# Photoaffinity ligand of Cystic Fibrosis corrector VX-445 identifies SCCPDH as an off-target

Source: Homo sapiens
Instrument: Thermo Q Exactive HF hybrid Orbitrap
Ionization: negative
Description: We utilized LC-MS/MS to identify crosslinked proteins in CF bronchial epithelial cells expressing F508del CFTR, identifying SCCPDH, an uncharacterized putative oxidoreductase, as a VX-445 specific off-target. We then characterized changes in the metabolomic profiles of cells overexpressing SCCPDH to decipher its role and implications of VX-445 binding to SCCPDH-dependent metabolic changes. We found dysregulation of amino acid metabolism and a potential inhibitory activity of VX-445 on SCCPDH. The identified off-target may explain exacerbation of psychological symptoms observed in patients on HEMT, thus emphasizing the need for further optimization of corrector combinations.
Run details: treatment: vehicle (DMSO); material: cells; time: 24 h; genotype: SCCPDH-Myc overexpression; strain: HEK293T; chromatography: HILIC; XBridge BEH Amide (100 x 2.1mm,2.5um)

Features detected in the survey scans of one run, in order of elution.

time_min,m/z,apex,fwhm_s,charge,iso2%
1.96,216.944,4.1e4,4,-,-
1.96,193.910,2.9e4,10,-,-
1.96,171.066,5.6e4,5,-,-
1.96,438.027,2.7e4,9,-,-
1.96,159.886,4.8e4,9,-,-
1.97,112.985,2.3e5,6,-,-
1.97,249.892,8.2e4,9,-,-
1.97,213.916,7.0e4,10,-,-
1.97,246.895,1.0e5,9,-,-
1.97,161.913,8.5e4,7,-,-
1.98,137.035,1.6e5,7,-,-
1.98,248.893,4.1e4,7,-,-
1.98,246.892,2.8e4,8,-,-
1.98,106.041,2.5e5,1,-,-
1.99,239.904,1.7e5,10,-,-
1.99,103.920,1.7e5,6,-,-
1.99,209.949,2.5e4,9,-,-
1.99,244.897,1.4e5,9,-,-
1.99,93.046,9.1e4,8,-,-
1.99,316.921,2.8e4,7,-,-
2.00,240.902,2.3e5,9,-,-
2.00,247.898,5.0e4,9,-,-
2.00,231.943,4.5e4,11,-,-
2.00,497.168,3.9e4,21,-,-
2.00,149.912,3.1e4,9,-,-
2.00,336.879,3.0e4,7,-,-
2.00,186.905,2.6e4,11,-,-
2.00,265.912,2.5e4,9,-,-
2.01,115.920,3.8e4,14,-,-
2.02,197.906,4.0e4,8,-,-
2.02,242.896,3.4e4,9,-,-
2.02,124.890,2.5e4,9,-,-
2.03,243.893,3.6e4,4,-,-
2.04,122.893,8.3e4,13,-,-
2.04,590.381,4.5e4,9,-,-
2.04,310.967,4.3e4,7,-,-
2.05,170.884,2.6e4,9,-,-
2.06,168.886,6.9e4,13,-,-
2.06,248.080,2.6e4,13,-,-
2.07,190.054,1.4e5,2,-,-
2.07,212.884,2.7e4,13,-,-
2.08,186.897,2.5e4,5,-,-
2.10,136.862,3.8e4,11,-,-
2.10,134.865,5.5e4,27,-,-
2.10,106.041,4.8e4,2,-,-
2.10,141.867,3.0e4,4,-,-
2.11,187.860,7.2e4,4,-,-
2.11,189.858,4.6e4,5,-,-
2.11,333.092,4.1e4,14,-,-
2.11,400.014,3.7e4,3,-,-
2.11,181.050,8.9e4,10,-,-
2.12,190.054,2.5e5,5,1,5
2.12,370.995,2.8e4,7,-,-
2.13,303.081,5.3e4,3,-,-
2.13,197.807,4.4e4,6,-,-
2.13,332.096,3.6e4,3,-,-
2.13,195.810,3.4e4,5,-,-
2.13,307.096,2.5e4,3,-,-
2.13,152.116,3.2e4,4,-,-
2.13,322.077,3.1e4,4,-,-
2.14,188.092,1.3e5,5,1,-
2.14,437.214,1.1e5,3,1,-
2.14,88.040,3.7e4,5,-,-
2.14,146.082,3.5e4,5,-,-
2.14,130.050,2.8e4,4,-,-
2.14,204.017,1.8e5,1,-,-
2.14,254.080,2.4e4,4,-,-
2.15,135.010,6.0e4,2,-,-
2.15,80.965,3.9e4,7,-,-
2.15,445.200,3.5e4,3,-,-
2.15,246.095,2.5e4,4,-,-
2.15,243.103,6.6e4,5,-,-
2.15,286.091,6.3e4,5,-,-
2.16,106.040,9.2e4,1,-,-
2.16,288.107,8.0e4,4,-,-
2.16,179.014,4.3e4,2,-,-
2.16,226.089,2.5e4,4,-,-
2.16,334.110,2.4e4,4,-,-
2.17,332.114,5.5e4,5,-,-
2.17,135.010,8.8e4,1,-,-
2.17,331.118,4.2e4,5,-,-
2.17,287.111,3.8e4,5,-,-
2.18,103.040,9.1e4,12,-,-
2.18,160.841,3.3e4,17,-,-
2.18,136.862,2.4e4,7,-,-
2.20,106.041,1.7e5,1,-,-
2.20,129.036,3.0e4,11,-,-
2.20,206.017,3.0e4,12,-,-
2.20,87.009,5.3e4,6,-,-
2.20,217.050,5.2e4,9,-,-
2.21,135.010,1.1e5,2,-,-
2.21,216.054,4.1e4,8,-,-
2.21,300.904,3.5e4,7,-,-
2.22,106.040,7.5e4,1,-,-
2.22,87.009,4.8e4,4,-,-
2.22,221.023,3.5e4,12,-,-
2.22,217.035,5.9e4,10,-,-
2.22,207.009,2.7e4,13,-,-
2.23,203.021,2.3e5,12,-,-
2.23,98.061,3.3e4,7,-,-
2.23,220.027,4.0e4,12,-,-
2.23,150.026,3.5e4,10,-,-
2.24,176.038,1.8e5,4,-,-
2.24,202.019,1.4e5,10,-,-
2.24,135.010,1.1e5,2,-,-
2.24,151.022,7.4e4,11,-,-
2.24,221.026,5.5e4,9,-,-
2.24,201.022,5.0e4,9,-,-
2.24,129.020,3.8e4,12,-,-
2.24,130.016,1.5e5,12,-,-
2.24,262.038,9.3e4,8,-,-
2.24,177.019,7.5e4,11,-,-
2.24,103.024,3.7e4,11,-,-
2.25,133.011,2.1e5,11,-,-
2.25,131.013,2.0e5,5,-,-
2.25,233.009,1.3e5,9,-,-
2.25,89.005,1.1e5,16,-,-
2.25,263.034,6.1e4,8,-,-
2.25,248.025,2.4e5,10,-,-
2.25,249.021,2.4e5,10,-,-
2.25,219.027,9.6e4,9,-,-
2.25,157.015,8.3e4,12,-,-
2.25,247.023,4.8e4,8,-,-
2.25,245.030,3.3e4,8,-,-
2.26,232.012,1.0e5,9,-,-
2.26,246.026,5.8e4,8,-,-
2.26,306.045,2.9e4,7,-,-
2.26,247.028,9.3e4,10,-,-
2.26,261.042,5.6e4,8,-,-
2.26,134.014,3.3e4,13,-,-
2.27,131.013,1.9e5,7,-,-
2.27,203.015,1.4e5,9,-,-
2.27,218.031,1.2e5,9,1,47
2.27,135.010,1.1e5,4,-,-
2.27,166.050,7.8e4,18,-,-
2.27,174.024,4.8e4,9,-,-
2.27,175.020,4.8e4,10,-,-
2.27,207.018,2.8e4,11,-,-
2.27,277.016,2.7e4,8,-,-
2.27,276.020,2.7e4,9,-,-
2.27,231.016,2.6e4,9,-,-
2.27,88.009,2.5e4,15,-,-
2.27,526.166,1.6e5,8,1,-
2.27,132.015,1.0e5,13,-,-
2.27,176.022,5.1e4,10,-,-
2.28,203.054,2.8e4,11,-,-
2.28,157.050,2.4e4,7,-,-
2.28,573.391,1.7e5,22,-,-
2.28,106.041,1.0e5,1,-,-
2.29,116.999,3.5e4,13,-,-
2.29,137.035,2.5e4,6,-,-
2.29,231.029,1.0e5,8,-,-
2.29,87.009,4.5e4,2,-,-
2.30,574.395,5.0e4,23,-,-
2.30,116.035,6.0e4,5,-,-
2.30,73.029,3.7e4,8,-,-
2.31,230.033,8.2e4,7,-,-
2.31,117.019,8.0e4,12,-,-
2.31,274.040,3.0e4,6,-,-
2.32,106.041,1.1e5,1,-,-
2.32,124.121,5.6e4,6,-,-
2.32,220.065,2.6e4,7,-,-
2.33,167.127,2.8e4,4,-,-
2.33,179.014,5.4e4,15,-,-
2.33,136.862,2.5e4,2,-,-
2.34,132.012,2.9e4,16,-,-
2.35,87.009,4.9e4,3,-,-
2.36,133.009,3.9e4,16,-,-
2.38,135.010,7.1e4,2,-,-
2.38,107.012,2.5e4,7,-,-
2.39,160.935,4.7e4,19,-,-
2.39,173.045,7.2e4,6,-,-
2.40,162.838,3.3e4,18,-,-
2.40,136.862,2.4e4,3,-,-
2.40,178.018,4.8e4,16,-,-
2.41,135.010,6.4e4,1,-,-
2.41,171.046,2.9e4,4,-,-
2.41,161.024,2.7e4,3,-,-
2.42,171.946,4.4e4,1,-,-
2.42,247.042,3.8e4,1,-,-
2.42,246.045,3.8e4,1,-,-
2.42,159.027,1.5e5,1,-,-
2.42,133.031,1.0e5,2,-,-
2.42,201.042,7.9e4,1,-,-
2.42,158.031,6.2e4,1,-,-
2.42,237.005,6.2e4,2,-,-
2.42,177.038,4.5e4,2,-,-
2.42,179.033,4.4e4,2,-,-
2.42,204.034,4.0e4,1,-,-
2.42,236.009,3.4e4,2,-,-
2.42,259.044,2.8e4,1,-,-
2.42,275.056,6.9e4,1,-,-
2.42,274.060,4.4e4,1,-,-
2.42,132.034,2.4e4,1,-,-
2.43,145.050,8.9e4,9,-,-
2.43,231.049,3.5e4,2,-,-
2.44,233.044,1.3e5,3,-,-
2.44,774.531,4.1e4,3,-,-
2.44,239.003,3.8e4,2,-,-
2.44,232.048,7.7e4,3,-,-
2.44,116.023,3.7e4,2,-,-
2.44,288.986,3.4e4,2,-,-
2.44,421.012,2.6e4,2,-,-
2.44,174.059,2.5e4,2,-,-
2.45,256.985,2.4e4,1,-,-
2.45,513.019,2.9e4,2,-,-
2.45,114.024,2.6e5,10,-,-
2.45,135.026,2.0e5,14,-,-
2.46,229.952,7.3e4,3,-,-
2.46,415.021,4.0e4,3,-,-
2.46,431.016,3.9e4,1,-,-
2.46,236.971,3.9e4,2,-,-
2.46,160.029,9.8e4,8,-,-
2.46,323.007,8.4e4,9,-,-
2.46,465.018,5.1e4,2,-,-
2.46,192.989,4.8e4,1,-,-
2.46,455.014,4.6e4,3,-,-
2.46,437.023,3.9e4,4,-,-
2.47,234.976,1.2e5,8,-,-
2.47,323.013,7.1e4,8,-,-
2.47,375.091,5.4e4,2,-,-
2.47,883.536,4.5e4,2,-,-
2.47,89.232,1.3e5,6,-,-
2.47,192.998,9.8e4,10,-,-
2.47,391.001,4.2e4,2,-,-
2.48,88.818,1.4e5,7,-,-
2.48,259.001,9.1e4,6,-,-
2.48,308.998,6.0e4,11,-,-
2.48,325.007,9.7e4,5,-,-
2.49,448.180,1.4e5,5,-,-
2.49,788.546,1.2e5,3,-,-
2.49,336.993,5.8e4,8,-,-
2.49,231.967,1.9e5,6,-,-
2.49,90.030,1.5e5,2,-,-
2.49,218.451,4.9e4,8,-,-
2.49,447.184,7.6e4,5,-,-
2.49,307.002,5.4e4,2,-,-
2.50,155.951,8.6e4,7,-,-
2.50,187.036,1.7e5,1,-,-
2.50,232.975,1.7e5,12,-,-
2.50,433.012,5.3e4,3,-,-
2.51,188.949,7.9e4,15,-,-
2.51,401.005,6.7e4,2,-,-
2.51,319.002,6.5e4,1,-,-
2.52,144.991,6.7e4,16,-,-
2.52,760.515,1.2e5,9,-,-
2.52,188.997,4.9e4,3,-,-
2.52,252.088,8.4e4,6,-,-
2.52,789.549,6.6e4,6,-,-
2.52,339.008,4.6e4,7,-,-
2.53,885.552,1.5e5,7,-,-
2.53,134.030,6.2e4,4,-,-
2.53,103.003,8.3e4,3,-,-
2.54,273.017,7.2e4,2,-,-
2.54,162.998,7.2e4,4,-,-
2.54,144.959,5.1e4,5,-,-
2.54,883.536,4.4e4,3,-,-
2.55,232.048,5.2e4,3,-,-
2.55,358.995,4.7e4,6,-,-
2.55,391.001,4.4e4,21,-,-
2.55,286.996,4.4e4,4,-,-
2.56,319.002,4.7e4,2,-,-
2.56,341.004,8.3e4,23,-,-
2.56,419.032,3.6e4,2,-,-
2.56,142.992,2.9e4,13,-,-
2.56,308.998,6.3e4,35,-,-
2.56,202.041,5.5e4,8,-,-
2.56,463.022,4.0e4,3,-,-
2.56,247.000,4.0e4,3,-,-
2.56,371.014,3.7e4,7,-,-
2.57,221.012,1.1e5,11,-,-
2.57,469.029,4.3e4,4,-,-
2.57,239.003,3.4e4,5,-,-
2.57,451.002,3.3e4,7,-,-
2.57,405.017,6.6e4,23,-,-
2.57,244.968,5.2e4,9,-,-
2.57,356.999,5.1e4,2,-,-
2.57,285.000,3.9e4,3,-,-
2.57,447.027,3.5e4,8,-,-
2.57,513.019,3.5e4,2,-,-
2.57,519.026,3.3e4,12,-,-
2.58,83.025,9.5e4,2,-,-
2.58,515.016,4.5e4,3,-,-
2.58,481.013,4.7e4,3,-,-
2.58,367.003,4.5e4,2,-,-
2.58,399.010,3.9e4,4,-,-
2.58,202.993,3.5e4,3,-,-
2.58,307.002,3.3e4,14,-,-
2.58,269.005,3.2e4,7,-,-
2.58,493.013,2.8e4,2,-,-
2.59,168.066,2.2e5,16,-,-
2.59,888.570,5.5e4,9,-,-
2.59,465.018,4.8e4,5,-,-
2.59,483.009,4.3e4,4,-,-
2.59,117.019,3.9e4,6,-,-
2.59,401.005,5.7e4,7,-,-
2.59,268.985,3.2e4,9,-,-
2.59,453.018,3.1e4,4,-,-
2.59,236.971,3.1e4,6,-,-
2.59,213.004,3.0e4,2,-,-
2.59,774.531,2.9e4,3,-,-
2.59,221.004,2.8e4,16,-,-
2.59,99.926,7.2e4,29,-,-
2.59,833.520,4.8e4,4,-,-
2.59,505.011,4.1e4,5,-,-
2.59,317.007,3.5e4,5,-,-
2.59,72.993,3.2e4,4,-,-
2.59,266.084,3.2e4,3,-,-
2.59,533.006,3.1e4,2,-,-
2.59,413.005,2.5e4,8,-,-
2.59,116.023,2.4e4,5,-,-
2.60,192.989,4.9e4,11,-,-
2.60,276.991,4.7e4,5,-,-
2.60,437.023,4.6e4,27,-,-
2.60,238.995,3.8e4,3,-,-
2.60,175.061,3.7e4,2,-,-
2.60,451.039,3.1e4,4,-,-
2.60,353.024,2.7e4,2,-,-
2.60,289.012,3.7e4,3,-,-
2.60,204.989,2.8e4,21,-,-
2.60,331.022,2.7e4,3,-,-
2.61,355.020,7.4e4,7,-,-
2.61,250.995,4.3e4,18,-,-
2.61,595.023,2.6e4,2,-,-
2.61,351.008,5.5e4,6,-,-
2.61,529.031,3.4e4,3,-,-
2.61,252.994,3.2e4,16,-,-
2.61,380.999,2.9e4,6,-,-
2.61,194.993,2.7e4,4,-,-
2.61,236.995,2.7e4,7,-,-
2.61,369.035,2.4e4,23,-,-
2.62,150.055,5.8e4,6,-,-
2.62,173.962,2.7e4,4,-,-
2.62,262.995,2.4e4,14,-,-
2.62,78.919,1.1e5,11,-,-
2.62,887.568,8.8e4,7,-,-
2.62,481.013,4.7e4,1,-,-
2.62,305.023,4.2e4,8,-,-
2.62,417.000,3.3e4,23,-,-
2.62,569.024,3.0e4,5,-,-
2.62,461.007,2.8e4,7,-,-
2.63,527.015,3.0e4,5,-,-
2.63,182.987,3.0e4,3,-,-
2.63,477.018,4.0e4,2,-,-
2.63,321.018,3.9e4,7,-,-
2.63,445.031,2.9e4,2,-,-
2.63,443.016,2.8e4,5,-,-
2.63,164.996,2.8e4,5,-,-
2.63,212.997,2.7e4,7,-,-
2.63,271.001,2.6e4,17,-,-
2.63,255.026,2.5e4,18,-,-
2.63,196.984,2.4e4,4,-,-
2.63,196.072,5.2e4,6,-,-
2.63,497.025,3.2e4,17,-,-
2.63,240.990,2.8e4,5,-,-
2.63,583.039,2.8e4,4,-,-
2.63,217.012,2.8e4,2,-,-
2.63,223.008,2.6e4,4,-,-
2.63,235.000,2.6e4,13,-,-
2.63,561.038,2.6e4,5,-,-
2.64,283.001,4.5e4,8,-,-
2.64,834.524,2.5e4,11,-,-
2.64,80.917,1.4e5,12,-,-
2.64,106.041,6.8e4,2,-,-
2.65,208.072,2.8e4,14,-,-
2.65,220.984,2.7e4,21,-,-
2.65,491.017,2.6e4,6,-,-
2.65,368.999,5.0e4,15,-,-
2.65,220.767,4.5e4,9,-,-
2.65,189.040,3.7e4,4,-,-
2.65,477.037,2.5e4,3,-,-
2.66,387.026,4.9e4,23,-,-
2.66,326.989,3.0e4,8,-,-
2.66,479.034,3.0e4,9,-,-
2.66,226.761,2.5e4,4,-,-
2.66,501.036,3.7e4,5,-,-
2.66,427.021,3.0e4,7,-,-
2.66,535.022,2.7e4,4,-,-
2.66,274.996,2.7e4,9,-,-
2.66,85.029,1.3e5,4,-,-
2.66,301.012,3.7e4,12,-,-
2.66,244.985,2.7e4,7,-,-
2.66,315.027,2.6e4,3,-,-
2.67,226.995,6.4e4,24,-,-
2.67,303.007,3.5e4,6,-,-
2.67,495.010,3.4e4,3,-,-
2.67,591.029,2.7e4,3,-,-
2.67,250.739,2.7e4,7,-,-
2.67,374.990,2.4e4,7,-,-
2.67,406.997,2.4e4,11,-,-
2.67,161.045,2.5e5,6,-,-
2.67,565.012,2.9e4,7,-,-
2.68,187.048,7.7e4,4,-,-
2.68,130.992,7.3e4,29,-,-
2.68,370.995,2.7e4,5,-,-
2.68,411.009,2.4e4,2,-,-
2.68,322.993,2.4e4,2,-,-
2.68,862.556,6.6e4,9,-,-
2.68,418.996,3.8e4,8,-,-
2.68,529.013,2.7e4,12,-,-
